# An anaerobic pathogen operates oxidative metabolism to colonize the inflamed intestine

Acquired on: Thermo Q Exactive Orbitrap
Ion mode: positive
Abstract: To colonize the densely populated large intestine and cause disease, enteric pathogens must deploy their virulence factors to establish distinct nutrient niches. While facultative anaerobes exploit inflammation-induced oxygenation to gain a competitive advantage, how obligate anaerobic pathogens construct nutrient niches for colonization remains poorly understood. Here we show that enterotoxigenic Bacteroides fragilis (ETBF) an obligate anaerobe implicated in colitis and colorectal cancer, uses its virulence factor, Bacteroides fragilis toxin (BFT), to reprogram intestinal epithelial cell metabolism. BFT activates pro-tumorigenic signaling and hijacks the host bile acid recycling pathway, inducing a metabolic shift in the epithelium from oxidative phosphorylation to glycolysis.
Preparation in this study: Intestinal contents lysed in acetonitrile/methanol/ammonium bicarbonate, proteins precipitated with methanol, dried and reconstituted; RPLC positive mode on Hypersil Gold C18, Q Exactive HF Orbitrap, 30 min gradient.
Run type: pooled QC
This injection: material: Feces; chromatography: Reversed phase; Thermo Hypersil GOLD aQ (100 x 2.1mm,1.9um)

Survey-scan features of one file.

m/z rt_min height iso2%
294.2177 1.70 2.7e6 -
276.1555 1.70 1.1e6 -
290.1346 1.70 8.6e5 -
257.1131 1.70 8.2e5 -
198.0874 1.70 8.2e5 -
205.1079 1.70 7.7e5 -
183.1130 1.70 7.1e5 -
332.1451 1.70 6.9e5 -
460.2761 1.70 6.1e5 -
360.1399 1.70 5.5e5 -
139.0993 1.70 5.4e5 -
272.1605 1.70 5.1e5 -
428.1412 1.70 4.7e5 -
545.2205 1.70 4.5e5 -
201.0871 1.70 4.2e5 -
209.1269 1.70 3.7e5 -
636.2007 1.70 3.5e5 -
299.1351 1.70 3.4e5 -
371.2289 1.72 1.4e6 -
194.1396 1.72 1.3e6 -
374.2397 1.72 1.2e6 -
344.6905 1.72 1.1e6 -
212.1031 1.72 1.0e6 -
328.1603 1.72 1.0e6 -
187.6237 1.72 9.7e5 -
133.0993 1.72 8.0e5 -
334.1608 1.72 6.8e5 -
387.2714 1.72 6.3e5 -
395.2025 1.72 3.7e5 -
388.2554 1.72 3.1e5 -
405.1618 1.74 1.3e6 -
281.6347 1.74 1.1e6 -
322.1860 1.74 9.7e5 -
202.1188 1.74 8.4e5 -
313.1506 1.74 8.1e5 -
198.0763 1.74 6.7e5 -
317.1819 1.74 6.6e5 -
216.6448 1.74 4.8e5 -
383.1565 1.74 4.6e5 -
293.1133 1.74 4.3e5 -
